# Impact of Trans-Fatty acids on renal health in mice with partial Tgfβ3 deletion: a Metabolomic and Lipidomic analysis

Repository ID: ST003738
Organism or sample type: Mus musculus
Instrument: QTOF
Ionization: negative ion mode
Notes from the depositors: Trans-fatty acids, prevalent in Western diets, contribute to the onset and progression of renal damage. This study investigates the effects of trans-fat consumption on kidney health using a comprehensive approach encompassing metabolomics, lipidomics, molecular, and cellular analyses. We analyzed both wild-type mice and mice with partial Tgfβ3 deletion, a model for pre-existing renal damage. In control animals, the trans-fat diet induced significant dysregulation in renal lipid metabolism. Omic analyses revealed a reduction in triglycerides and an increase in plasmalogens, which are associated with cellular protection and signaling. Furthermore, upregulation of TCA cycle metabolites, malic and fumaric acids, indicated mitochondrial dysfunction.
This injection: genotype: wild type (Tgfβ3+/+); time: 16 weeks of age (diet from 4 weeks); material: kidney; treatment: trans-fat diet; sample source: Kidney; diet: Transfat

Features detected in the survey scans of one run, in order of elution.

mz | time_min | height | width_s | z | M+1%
256.934 | 31.09 | 1.4e3 | 128 | - | -
680.057 | 31.10 | 1.2e3 | 313 | - | -
203.941 | 31.10 | 1.1e3 | 49 | - | -
336.871 | 31.12 | 1.2e3 | 23 | - | -
328.956 | 31.14 | 2.4e3 | 271 | - | -
385.981 | 31.15 | 1.9e3 | 292 | - | -
188.947 | 31.15 | 1.5e3 | 22 | - | -
374.955 | 31.17 | 1.7e3 | 187 | - | -
596.007 | 31.17 | 1.1e3 | 278 | - | -
350.859 | 31.17 | 9.3e2 | 20 | - | -
256.893 | 31.19 | 1.0e3 | 53 | - | -
398.884 | 31.19 | 1.0e3 | 45 | - | -
291.883 | 31.19 | 9.9e2 | 23 | - | -
638.953 | 31.20 | 2.0e3 | 431 | - | -
474.841 | 31.20 | 9.9e2 | 65 | - | -
305.862 | 31.22 | 1.2e3 | 18 | - | -
262.911 | 31.22 | 9.6e2 | 48 | - | -
924.939 | 31.22 | 9.4e2 | 140 | - | -
166.994 | 31.24 | 3.4e3 | 276 | - | -
137.900 | 31.24 | 1.4e3 | 201 | - | -
178.954 | 31.24 | 1.2e3 | 18 | - | -
260.916 | 31.24 | 1.1e3 | 78 | - | -
92.903 | 31.24 | 1.1e3 | 115 | - | -
290.935 | 31.24 | 1.0e3 | 56 | - | -
336.875 | 31.24 | 9.6e2 | 4 | - | -
472.836 | 31.25 | 1.1e3 | 48 | - | -
148.917 | 31.25 | 1.1e3 | 78 | - | -
276.897 | 31.25 | 9.4e2 | 11 | - | -
128.878 | 31.29 | 3.2e3 | 517 | - | -
236.948 | 31.29 | 9.9e2 | 39 | - | -
545.969 | 31.30 | 9.5e2 | 105 | - | -
151.895 | 31.32 | 1.3e3 | 76 | - | -
478.975 | 31.32 | 1.1e3 | 172 | - | -
266.151 | 31.32 | 1.1e3 | 50 | - | -
162.933 | 31.32 | 9.2e2 | 45 | - | -
754.075 | 31.32 | 9.1e2 | 19 | - | -
160.989 | 31.34 | 4.1e3 | 702 | - | -
185.925 | 31.35 | 9.7e2 | 14 | - | -
170.871 | 31.37 | 1.5e3 | 435 | - | -
1040.939 | 31.37 | 9.3e2 | 82 | - | -
162.839 | 31.39 | 2.3e3 | 452 | - | -
235.999 | 31.39 | 2.0e3 | 736 | - | -
123.005 | 31.39 | 1.9e3 | 107 | - | -
278.912 | 31.39 | 1.2e3 | 105 | - | -
229.916 | 31.39 | 9.4e2 | 63 | - | -
262.859 | 31.40 | 2.8e3 | 680 | - | -
188.940 | 31.40 | 1.4e3 | 13 | - | -
165.979 | 31.40 | 9.9e2 | 34 | - | -
528.972 | 31.40 | 9.8e2 | 27 | - | -
130.888 | 31.42 | 1.6e3 | 547 | - | -
191.931 | 31.42 | 1.5e3 | 10 | - | -
170.911 | 31.42 | 9.1e2 | 15 | - | -
888.936 | 31.44 | 2.5e3 | 370 | - | -
180.914 | 31.44 | 2.0e3 | 64 | - | -
225.898 | 31.44 | 1.1e3 | 54 | - | -
178.993 | 31.45 | 1.0e3 | 76 | - | -
172.868 | 31.47 | 1.5e3 | 254 | - | -
246.936 | 31.49 | 9.2e2 | 17 | - | -
188.933 | 31.50 | 1.3e3 | 8 | - | -
158.939 | 31.50 | 1.2e3 | 180 | - | -
1030.933 | 31.50 | 9.4e2 | 297 | - | -
988.930 | 31.52 | 1.7e3 | 321 | - | -
539.897 | 31.52 | 9.5e2 | 29 | - | -
140.995 | 31.54 | 1.4e3 | 235 | - | -
236.928 | 31.54 | 1.0e3 | 25 | - | -
275.904 | 31.55 | 1.9e3 | 70 | - | -
336.870 | 31.55 | 1.3e3 | 21 | - | -
250.982 | 31.55 | 9.7e2 | 17 | - | -
179.904 | 31.55 | 9.5e2 | 50 | - | -
881.946 | 31.57 | 1.2e3 | 606 | - | -
160.842 | 31.59 | 2.3e3 | 448 | - | -
95.953 | 31.59 | 1.0e3 | 29 | - | -
188.947 | 31.60 | 1.5e3 | 15 | - | -
147.894 | 31.60 | 1.1e3 | 12 | - | -
301.931 | 31.62 | 9.8e2 | 30 | - | -
524.975 | 31.62 | 9.8e2 | 82 | - | -
874.943 | 31.62 | 9.4e2 | 20 | - | -
303.882 | 31.62 | 9.1e2 | 19 | - | -
488.830 | 31.64 | 1.2e3 | 97 | - | -
180.900 | 31.65 | 2.8e3 | 84 | - | -
265.971 | 31.67 | 1.4e3 | 39 | - | -
482.814 | 31.67 | 9.6e2 | 132 | - | -
152.899 | 31.69 | 1.5e3 | 73 | - | -
138.907 | 31.69 | 1.5e3 | 404 | - | -
148.955 | 31.70 | 1.6e3 | 109 | - | -
294.887 | 31.70 | 1.3e3 | 28 | - | -
123.878 | 31.70 | 1.2e3 | 419 | - | -
236.929 | 31.70 | 1.2e3 | 53 | - | -
258.982 | 31.70 | 1.1e3 | 48 | - | -
612.959 | 31.70 | 1.0e3 | 42 | - | -
272.959 | 31.70 | 9.4e2 | 9 | - | -
160.976 | 31.72 | 2.2e3 | 13 | - | -
488.965 | 31.74 | 9.6e2 | 35 | - | -
219.951 | 31.77 | 1.2e3 | 10 | - | -
162.933 | 31.77 | 9.4e2 | 39 | - | -
119.932 | 31.79 | 1.6e3 | 83 | - | -
178.978 | 31.79 | 1.1e3 | 16 | - | -
422.970 | 31.79 | 9.4e2 | 23 | - | -
269.131 | 31.80 | 1.1e3 | 33 | - | -
340.204 | 31.80 | 9.2e2 | 63 | - | -
588.957 | 31.82 | 1.7e3 | 404 | - | -
297.901 | 31.84 | 1.4e3 | 294 | - | -
188.948 | 31.85 | 1.3e3 | 7 | - | -
207.920 | 31.85 | 1.3e3 | 38 | - | -
384.864 | 31.87 | 9.2e2 | 40 | - | -
148.952 | 31.92 | 1.2e3 | 8 | - | -
191.001 | 31.92 | 9.4e2 | 30 | - | -
180.904 | 31.97 | 2.0e3 | 17 | - | -
324.888 | 32.02 | 1.1e3 | 16 | - | -
507.875 | 32.04 | 9.3e2 | 39 | - | -
660.819 | 32.04 | 9.1e2 | 36 | - | -
188.933 | 32.05 | 1.1e3 | 12 | - | -
188.943 | 32.07 | 1.6e3 | 23 | - | -
643.847 | 32.07 | 1.0e3 | 47 | - | -
530.867 | 32.10 | 1.5e3 | 103 | - | -
213.015 | 32.10 | 1.0e3 | 40 | - | -
439.889 | 32.12 | 1.2e3 | 178 | - | -
165.041 | 32.12 | 9.7e2 | 33 | - | -
384.935 | 32.15 | 3.5e3 | 44 | - | -
520.909 | 32.15 | 2.7e3 | 43 | - | -
656.883 | 32.17 | 2.0e3 | 35 | - | -
362.943 | 32.17 | 1.7e3 | 741 | - | -
371.901 | 32.17 | 1.3e3 | 263 | - | -
734.824 | 32.17 | 1.1e3 | 48 | - | -
461.880 | 32.19 | 9.4e2 | 38 | - | -
792.858 | 32.19 | 9.3e2 | 32 | - | -
805.984 | 32.20 | 3.9e3 | 1093 | - | -
160.976 | 32.20 | 2.0e3 | 6 | - | -
588.896 | 32.24 | 2.5e3 | 35 | - | -
598.853 | 32.25 | 1.4e3 | 109 | - | -
718.852 | 32.25 | 1.1e3 | 40 | - | -
452.922 | 32.27 | 2.7e3 | 39 | - | -
666.839 | 32.27 | 1.5e3 | 51 | - | -
250.145 | 32.27 | 1.0e3 | 66 | - | -
650.865 | 32.27 | 1.0e3 | 80 | - | -
534.862 | 32.29 | 9.7e2 | 39 | - | -
670.836 | 32.30 | 9.5e2 | 39 | - | -
194.924 | 32.32 | 3.5e3 | 35 | - | -
724.870 | 32.32 | 1.2e3 | 35 | - | -
668.839 | 32.34 | 1.4e3 | 37 | - | -
806.983 | 32.34 | 1.1e3 | 192 | - | -
736.825 | 32.34 | 1.0e3 | 28 | - | -
680.794 | 32.35 | 1.4e3 | 28 | - | -
602.848 | 32.35 | 1.0e3 | 32 | - | -
196.921 | 32.37 | 1.4e3 | 116 | - | -
678.795 | 32.37 | 1.4e3 | 31 | - | -
464.878 | 32.39 | 1.9e3 | 30 | - | -
532.865 | 32.39 | 1.4e3 | 34 | - | -
406.854 | 32.40 | 1.1e3 | 28 | - | -
600.852 | 32.42 | 1.6e3 | 28 | - | -
746.783 | 32.42 | 1.1e3 | 32 | - | -
203.941 | 32.44 | 2.2e3 | 44 | - | -
612.808 | 32.45 | 1.3e3 | 28 | - | -
748.781 | 32.45 | 1.1e3 | 31 | - | -
398.886 | 32.47 | 2.5e3 | 33 | - | -
330.898 | 32.47 | 2.2e3 | 38 | - | -
132.936 | 32.47 | 1.0e3 | 25 | - | -
968.004 | 32.49 | 3.5e3 | 1215 | - | -
466.875 | 32.49 | 1.1e3 | 41 | - | -
260.916 | 32.50 | 2.7e3 | 29 | - | -
148.918 | 32.50 | 2.5e3 | 31 | - | -
342.855 | 32.50 | 2.2e3 | 24 | - | -
476.832 | 32.50 | 2.1e3 | 32 | - | -
544.820 | 32.50 | 1.4e3 | 29 | - | -
478.828 | 32.50 | 1.4e3 | 26 | - | -
262.912 | 32.50 | 1.3e3 | 44 | - | -
546.816 | 32.50 | 1.2e3 | 28 | - | -
136.895 | 32.50 | 1.1e3 | 26 | - | -
214.912 | 32.50 | 9.2e2 | 24 | - | -
340.858 | 32.52 | 3.5e3 | 22 | - | -
325.906 | 32.52 | 2.3e3 | 122 | - | -
542.822 | 32.52 | 1.4e3 | 33 | - | -
344.857 | 32.52 | 1.3e3 | 20 | - | -
326.878 | 32.52 | 1.3e3 | 16 | - | -
148.939 | 32.52 | 1.2e3 | 33 | - | -
88.945 | 32.52 | 1.2e3 | 22 | - | -
526.851 | 32.52 | 1.2e3 | 44 | - | -
610.809 | 32.52 | 1.1e3 | 38 | - | -
594.837 | 32.52 | 1.0e3 | 37 | - | -
460.859 | 32.52 | 9.8e2 | 40 | - | -
662.823 | 32.52 | 9.4e2 | 35 | - | -
410.840 | 32.54 | 1.2e3 | 21 | - | -
408.843 | 32.54 | 1.1e3 | 29 | - | -
473.838 | 32.54 | 1.1e3 | 27 | - | -
795.719 | 32.54 | 9.5e2 | 24 | - | -
106.927 | 32.55 | 1.4e3 | 27 | - | -
608.802 | 32.57 | 1.1e3 | 10 | - | -
338.864 | 32.59 | 3.0e3 | 20 | - | -
1023.976 | 32.59 | 2.5e3 | 760 | - | -
474.835 | 32.59 | 2.0e3 | 29 | - | -
337.863 | 32.59 | 1.8e3 | 30 | - | -
170.912 | 32.60 | 1.5e3 | 41 | - | -
274.865 | 32.60 | 1.3e3 | 25 | - | -
608.808 | 32.60 | 9.8e2 | 14 | - | -
390.903 | 32.60 | 9.1e2 | 25 | - | -
257.919 | 32.62 | 2.6e3 | 96 | - | -
144.958 | 32.62 | 2.5e3 | 19 | - | -
462.879 | 32.62 | 2.4e3 | 54 | - | -
188.941 | 32.62 | 1.9e3 | 17 | - | -
424.985 | 32.62 | 1.0e3 | 71 | - | -
